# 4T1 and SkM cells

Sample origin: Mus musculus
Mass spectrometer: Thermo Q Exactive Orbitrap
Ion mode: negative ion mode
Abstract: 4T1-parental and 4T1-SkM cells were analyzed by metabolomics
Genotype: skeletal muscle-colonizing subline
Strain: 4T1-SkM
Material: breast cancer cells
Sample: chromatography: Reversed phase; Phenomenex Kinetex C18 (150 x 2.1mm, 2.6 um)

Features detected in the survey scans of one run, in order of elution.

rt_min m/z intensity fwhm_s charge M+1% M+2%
0.46 131.001 2.2e3 3 - - -
0.47 220.960 3.4e3 13 - - -
0.47 158.045 3.3e3 12 - - -
0.48 123.055 1.8e4 9 - - -
0.48 221.957 3.6e3 4 - - -
0.48 208.105 2.7e3 3 - - -
0.48 199.047 2.7e3 7 - - -
0.48 135.066 2.5e3 4 - - -
0.50 177.967 3.6e3 7 - - -
0.50 162.030 3.4e3 19 - - -
0.50 201.113 3.0e3 4 - - -
0.50 149.035 4.3e3 3 - - -
0.50 168.102 3.2e3 4 - - -
0.50 152.034 2.7e3 4 - - -
0.51 339.992 4.5e3 3 - - -
0.52 96.959 1.0e5 2 - - -
0.52 91.029 6.4e4 7 - - -
0.52 565.048 4.6e4 2 - - -
0.52 606.075 4.2e4 2 - - -
0.52 305.069 1.8e4 2 - - -
0.52 206.967 1.3e4 2 - - -
0.52 426.022 1.3e4 2 - - -
0.52 282.020 1.1e4 2 - - -
0.52 113.023 1.1e4 4 - - -
0.52 118.941 6.7e3 3 - - -
0.52 129.018 3.9e3 3 - - -
0.53 302.533 3.6e4 2 - - -
0.53 232.939 1.7e4 2 - - -
0.53 200.954 6.9e3 2 - - -
0.54 336.887 4.7e4 2 - - -
0.54 136.961 3.3e4 1 - - -
0.54 214.939 1.3e4 1 - - -
0.54 178.972 6.5e4 2 - - -
0.54 188.980 2.3e4 2 - - -
0.54 428.736 1.4e4 2 - - -
0.55 294.872 5.4e4 2 - - -
0.55 392.849 2.5e4 1 - - -
0.55 247.057 9.2e3 3 - - -
0.56 96.944 3.2e4 1 - - -
0.56 316.909 2.1e4 2 - - -
0.56 230.991 6.5e4 2 - - -
0.56 436.966 5.5e4 3 - - -
0.56 402.995 3.3e4 4 - - -
0.56 152.886 2.0e4 2 - - -
0.57 98.965 1.1e5 3 - - -
0.57 137.891 1.0e5 5 - - -
0.57 103.002 8.9e4 2 - - -
0.57 88.003 7.3e4 5 - - -
0.57 194.900 6.9e4 3 - - -
0.57 275.017 6.0e4 5 - - -
0.57 273.002 5.7e4 4 - - -
0.57 115.002 5.7e4 2 - - -
0.57 827.866 3.1e4 2 - - -
0.57 644.908 2.8e4 3 - - -
0.57 630.818 2.4e4 2 - - -
0.57 296.895 2.3e4 3 - - -
0.57 88.039 1.8e4 2 - - -
0.57 96.993 5.8e4 3 - - -
0.57 172.028 4.4e4 4 - - -
0.57 178.883 3.4e4 2 - - -
0.57 145.013 2.8e4 1 - - -
0.58 150.888 6.8e4 5 - - -
0.58 496.863 4.4e4 5 - - -
0.58 180.899 3.6e4 3 - - -
0.58 284.978 2.1e4 3 - - -
0.58 174.025 2.0e4 3 - - -
0.59 96.940 9.4e4 4 - - -
0.59 380.939 8.2e4 4 - - -
0.59 241.011 3.6e4 2 - - -
0.59 156.990 9.9e4 4 - - -
0.59 100.003 9.0e4 4 - - -
0.59 133.032 6.4e4 3 - - -
0.59 260.026 5.8e4 3 - - -
0.59 140.045 5.4e4 4 - - -
0.59 330.880 5.4e4 3 - - -
0.59 130.956 3.3e4 4 - - -
0.59 650.930 3.2e4 3 - - -
0.60 105.018 5.7e4 3 - - -
0.60 79.962 3.1e4 5 - - -
0.60 264.952 6.5e4 4 - - -
0.60 118.898 4.9e4 4 - - -
0.61 141.029 6.8e4 4 - - -
0.61 131.001 6.4e4 4 - - -
0.61 856.335 5.9e4 3 - - -
0.61 161.011 5.9e4 4 - - -
0.61 140.975 4.7e4 3 - - -
0.61 184.001 3.6e4 6 - - -
0.62 693.344 1.0e5 3 - - -
0.62 938.286 9.1e4 2 - - -
0.62 414.846 7.7e4 5 - - -
0.62 537.745 6.6e4 4 - - -
0.62 398.026 3.6e4 4 - - -
0.62 230.007 9.4e4 2 - - -
0.62 79.965 8.6e4 4 - - -
0.62 784.812 8.3e4 1 - - -
0.62 242.079 7.5e4 1 - - -
0.62 522.942 6.2e4 4 - - -
0.62 300.049 5.6e4 5 - - -
0.62 308.099 5.3e4 2 - - -
0.62 245.043 4.4e4 1 - - -
0.63 72.942 4.3e4 3 - - -
0.64 354.828 9.2e4 3 - - -
0.65 615.594 7.2e4 2 - - -
0.65 457.686 1.0e5 2 - - -
0.65 603.582 9.7e4 2 - - -
0.65 604.583 8.8e4 2 - - -
0.66 525.636 1.1e5 1 - - -
0.66 351.761 9.9e4 1 - - -
0.66 590.608 9.7e4 2 - - -
0.66 626.582 9.7e4 2 - - -
0.66 168.857 9.5e4 2 - - -
0.66 456.686 9.5e4 2 - - -
0.66 550.638 9.4e4 1 - - -
0.66 496.658 9.2e4 2 - - -
0.66 558.634 9.0e4 2 - - -
0.66 494.652 8.1e4 2 - - -
0.66 224.865 7.6e4 2 - - -
0.66 342.827 7.5e4 2 - - -
0.66 408.771 1.1e5 2 - - -
0.66 802.455 1.1e5 1 - - -
0.66 594.667 9.7e4 2 - - -
0.66 584.641 9.7e4 1 - - -
0.66 538.685 9.5e4 2 - - -
0.66 536.666 9.4e4 2 - - -
0.66 648.569 9.3e4 2 - - -
0.66 612.639 9.1e4 2 - - -
0.66 526.681 8.8e4 1 - - -
0.66 420.789 8.7e4 2 - - -
0.66 130.956 8.7e4 2 - - -
0.66 474.691 8.2e4 2 - - -
0.66 548.641 7.1e4 2 - - -
0.67 360.794 1.0e5 2 - - -
0.67 176.927 9.5e4 2 - - -
0.67 355.777 7.9e4 2 - - -
0.67 348.862 7.6e4 3 - - -
0.68 484.789 1.1e5 1 - - -
0.68 622.756 9.1e4 1 - - -
0.68 494.814 9.1e4 2 - - -
0.68 610.735 8.9e4 1 - - -
0.68 122.035 8.9e4 2 - - -
0.68 496.790 7.4e4 1 - - -
0.68 118.050 7.3e4 2 - - -
0.68 552.774 1.0e5 2 - - -
0.68 632.785 8.5e4 1 - - -
0.68 574.825 8.1e4 3 - - -
0.68 426.831 7.2e4 2 - - -
0.68 460.897 7.1e4 2 - - -
0.68 616.770 6.9e4 2 - - -
0.68 506.818 6.5e4 2 - - -
0.68 440.828 6.5e4 2 - - -
0.69 572.828 9.2e4 2 - - -
0.69 628.796 8.4e4 2 - - -
0.69 380.853 6.7e4 3 - - -
0.69 630.788 6.3e4 2 - - -
0.69 686.754 5.3e4 2 - - -
0.69 302.101 4.9e4 2 - - -
0.69 394.888 4.2e4 2 - - -
0.69 516.865 1.1e5 3 - - -
0.69 268.942 1.0e5 3 - - -
0.69 448.860 9.9e4 6 - - -
0.69 88.039 8.0e4 2 - - -
0.69 336.930 7.9e4 4 - - -
0.69 640.816 7.7e4 2 - - -
0.69 154.061 7.1e4 3 - - -
0.69 642.813 6.4e4 2 - - -
0.69 528.884 6.0e4 3 - - -
0.69 130.061 5.5e4 2 - - -
0.69 382.869 4.8e4 3 - - -
0.69 127.050 4.6e4 7 - - -
0.69 389.926 4.2e4 4 - - -
0.69 260.976 4.1e4 2 - - -
0.69 710.800 3.8e4 2 - - -
0.69 462.856 3.6e4 2 - - -
0.70 626.799 7.8e4 2 - - -
0.70 584.854 7.8e4 3 - - -
0.70 336.909 7.6e4 4 - - -
0.70 84.950 7.2e4 2 - - -
0.70 336.948 6.4e4 3 - - -
0.70 516.847 5.5e4 4 - - -
0.70 596.871 5.3e4 3 - - -
0.70 694.787 5.2e4 3 - - -
0.70 416.954 4.3e4 2 - - -
0.70 696.784 4.1e4 2 - - -
0.70 532.840 3.6e4 4 - - -
0.70 598.870 3.1e4 2 - - -
0.71 650.845 9.8e4 4 - - -
0.71 116.070 7.1e4 2 - - -
0.71 652.842 6.3e4 3 - - -
0.71 448.840 6.1e4 6 - - -
0.71 198.049 5.8e4 2 - - -
0.71 708.804 5.3e4 2 - - -
0.71 706.813 5.2e4 4 - - -
0.71 664.860 4.8e4 2 - - -
0.71 484.941 4.7e4 2 - - -
0.71 530.842 3.2e4 2 - - -
0.71 742.793 2.7e4 3 - - -
0.71 638.825 1.0e5 4 - - -
0.71 674.889 9.7e4 3 - - -
0.71 704.816 7.3e4 4 - - -
0.71 584.815 5.9e4 4 - - -
0.71 472.923 5.4e4 3 - - -
0.71 552.929 5.4e4 2 - - -
0.71 579.872 4.8e4 3 - - -
0.71 720.829 4.7e4 2 - - -
0.71 288.953 4.6e4 4 - - -
0.71 606.818 4.6e4 4 - - -
0.71 616.847 4.6e4 3 - - -
0.71 600.829 4.2e4 3 - - -
0.71 674.806 4.0e4 3 - - -
0.71 406.893 3.4e4 4 - - -
0.71 688.904 3.4e4 2 - - -
0.71 720.788 3.0e4 3 - - -
0.71 774.799 2.8e4 2 - - -
0.71 734.803 2.8e4 3 - - -
0.71 598.830 2.7e4 1 - - -
0.71 732.847 2.5e4 2 - - -
0.72 69.008 8.2e4 9 - - -
0.72 472.884 7.9e4 5 - - -
0.72 718.832 7.7e4 3 - - -
0.72 404.897 6.9e4 4 - - -
0.72 730.857 4.5e4 2 - - -
0.72 99.005 4.1e4 4 - - -
0.72 786.819 3.9e4 3 - - -
0.72 608.899 3.4e4 2 - - -
0.72 143.045 3.4e4 6 - - -
0.72 292.966 3.3e4 2 - - -
0.72 542.869 3.1e4 2 - - -
0.72 486.899 3.0e4 1 - - -
0.72 810.862 2.8e4 2 - - -
0.72 666.862 2.6e4 2 - - -
0.72 682.842 2.0e4 2 - - -
0.72 291.008 9.8e4 3 - - -
0.72 564.916 8.9e4 2 - - -
0.72 496.928 8.2e4 2 - - -
0.72 428.941 7.7e4 2 - - -
0.72 608.860 7.4e4 3 - - -
0.72 404.917 7.3e4 3 - - -
0.72 742.876 6.4e4 2 - - -
0.72 360.953 6.4e4 3 - - -
0.72 676.846 6.2e4 3 - - -
0.72 716.841 6.2e4 3 - - -
0.72 698.932 5.9e4 2 - - -
0.72 540.909 5.3e4 2 - - -
0.72 472.904 5.2e4 4 - - -
0.72 684.835 4.9e4 3 - - -
0.72 694.865 4.7e4 2 - - -
0.72 752.821 4.5e4 2 - - -
0.72 620.916 4.4e4 2 - - -
0.72 170.990 4.3e4 3 - - -
0.72 328.948 4.0e4 2 - - -
0.72 260.961 3.9e4 3 - - -
0.72 654.866 3.8e4 2 - - -
0.72 540.892 3.8e4 2 - - -
0.72 223.020 3.8e4 3 - - -
0.72 784.827 3.3e4 2 - - -
0.72 666.817 3.2e4 3 - - -
0.72 653.866 3.1e4 2 - - -
0.72 619.870 3.0e4 2 - - -
0.72 508.985 2.9e4 2 - - -
0.72 554.887 2.6e4 3 - - -
0.72 164.046 2.5e4 8 - - -
0.72 766.835 2.5e4 1 - - -
0.72 610.857 2.4e4 2 - - -
0.72 788.815 2.2e4 2 - - -
0.72 240.935 2.2e4 2 - - -
0.72 668.815 2.2e4 3 - - -
0.73 278.950 9.4e4 4 - - -
0.73 113.980 8.6e4 4 - - -
0.73 540.872 7.7e4 4 - - -
0.73 752.904 7.0e4 2 - - -
0.73 686.876 6.6e4 2 - - -
0.73 796.848 6.5e4 2 - - -
0.73 526.876 6.2e4 4 - - -
0.73 632.903 5.7e4 2 - - -
0.73 692.872 4.7e4 2 - - -
0.73 178.957 4.1e4 5 - - -
0.73 744.832 4.0e4 2 - - -
0.73 658.879 3.9e4 2 - - -
0.73 100.984 3.8e4 6 - - -
0.73 864.835 3.6e4 2 - - -
0.73 700.889 3.5e4 2 - - -
0.73 665.887 3.2e4 2 - - -
0.73 687.857 3.1e4 2 - - -
0.73 586.882 2.8e4 2 - - -
0.73 356.941 2.7e4 2 - - -
0.73 685.864 2.0e4 1 - - -
0.73 382.920 7.8e4 3 - - -
0.73 806.876 6.2e4 2 - - -
0.73 730.816 5.8e4 2 - - -
0.73 782.833 5.7e4 2 - - -
0.73 754.862 5.3e4 2 - - -
0.73 792.861 4.4e4 2 - - -
0.73 450.907 4.1e4 2 - - -
0.73 518.895 3.8e4 2 - - -
0.73 726.866 3.2e4 1 - - -
0.73 594.864 2.8e4 2 - - -
0.73 808.833 2.8e4 1 - - -
0.73 120.056 2.3e4 9 - - -
0.73 426.023 2.1e4 1 - - -
0.74 594.844 1.0e5 3 - - -
0.74 300.932 9.7e4 5 - - -
0.74 662.830 8.2e4 3 - - -
0.74 740.846 4.5e4 2 - - -
0.75 302.534 9.6e4 3 - - -
0.75 304.904 8.5e4 5 - - -
0.75 155.990 7.7e4 5 - - -
0.75 460.865 6.5e4 4 - - -
0.75 516.827 6.3e4 2 - - -
0.75 196.946 6.0e4 4 - - -
0.75 207.105 5.8e4 4 - - -
0.75 151.996 5.0e4 5 - - -
0.75 338.888 4.9e4 4 - - -
0.75 270.901 4.9e4 4 - - -
0.75 224.963 4.7e4 4 - - -
0.75 586.811 4.1e4 4 - - -
0.75 142.995 4.1e4 4 - - -
0.75 596.840 4.1e4 4 - - -
0.75 256.903 4.0e4 2 - - -
0.75 157.122 3.9e4 4 - - -
0.75 664.827 3.7e4 2 - - -
0.75 798.805 2.6e4 2 - - -
0.75 324.890 7.4e4 5 - - -
0.75 382.850 6.6e4 2 - - -
0.75 392.878 6.3e4 5 - - -
0.75 220.871 6.1e4 7 - - -
0.75 518.824 4.3e4 5 - - -
0.76 274.932 1.0e5 2 - - -
0.76 411.905 9.0e4 2 - - -
0.76 208.940 7.9e4 2 - - -
0.76 178.948 7.2e4 2 - - -
0.76 343.917 7.1e4 2 - - -
0.76 144.922 6.5e4 2 - - -
0.76 100.932 6.0e4 2 - - -
0.76 162.934 5.9e4 2 - - -
0.76 148.938 5.9e4 2 - - -
0.76 304.833 4.1e4 2 - - -
0.76 235.926 1.1e5 2 - - -
0.76 170.870 1.0e5 2 - - -
0.76 377.832 1.0e5 2 - - -
0.76 148.949 1.0e5 2 - - -
0.76 250.888 9.9e4 2 - - -
0.76 191.910 9.5e4 2 - - -
0.76 320.871 8.9e4 2 - - -
0.76 138.889 8.3e4 3 - - -
0.76 172.870 8.2e4 2 - - -
0.76 131.875 8.1e4 4 - - -
0.76 154.898 8.1e4 1 - - -
0.76 180.899 8.0e4 2 - - -
0.76 91.930 7.6e4 2 - - -
0.76 175.865 7.6e4 5 - - -
0.76 128.880 7.5e4 2 - - -
0.76 376.834 7.4e4 2 - - -
0.76 128.870 7.3e4 3 - - -
0.76 134.046 7.2e4 3 - - -
0.76 321.870 6.9e4 2 - - -
0.76 184.895 6.9e4 2 - - -
0.76 378.830 6.5e4 2 - - -
0.76 138.891 5.6e4 2 - - -
0.76 379.828 5.4e4 2 - - -
0.76 129.870 5.2e4 2 - - -
0.76 130.867 4.7e4 2 - - -
0.76 308.846 4.2e4 2 - - -
0.76 231.931 4.1e4 2 - - -
0.76 130.878 3.6e4 2 - - -
0.76 124.893 3.5e4 4 - - -
0.76 628.057 3.3e4 2 - - -
0.76 266.882 3.1e4 4 - - -
0.76 367.803 2.8e4 2 - - -
0.77 606.075 8.5e4 3 - - -
0.77 164.835 7.8e4 2 - - -
0.77 110.969 6.5e4 2 - - -
0.77 114.018 5.2e4 7 - - -
0.77 222.983 4.5e4 2 - - -
0.77 198.894 3.3e4 6 - - -
0.77 181.881 2.8e4 2 - - -
0.77 215.009 2.8e4 5 - - -
0.77 587.030 2.6e4 2 - - -
0.77 141.967 2.4e4 4 - - -
0.77 108.901 2.1e4 7 - - -
0.78 565.048 9.7e4 3 - - -
0.78 107.024 9.3e4 10 - - -
0.78 611.145 8.8e4 2 - - -
0.78 103.039 8.4e4 3 - - -
0.78 141.029 5.7e4 8 - - -
0.78 208.946 5.3e4 2 - - -
0.78 117.054 5.0e4 3 - - -
0.78 102.018 4.9e4 8 - - -
0.78 131.070 4.2e4 6 - - -
0.78 148.943 3.8e4 3 - - -
0.78 130.039 3.2e4 2 - - -
0.78 145.962 2.6e4 4 - - -
0.78 132.029 2.2e4 4 - - -
0.78 110.023 2.0e4 3 - - -
0.78 167.833 7.2e4 5 - - -
0.78 71.012 6.9e4 3 - - -
0.78 171.946 6.7e4 1 - - -
0.78 118.941 6.6e4 1 - - -
0.78 152.977 6.4e4 2 - - -
0.78 579.027 5.6e4 1 - - -
0.78 187.108 4.3e4 2 - - -
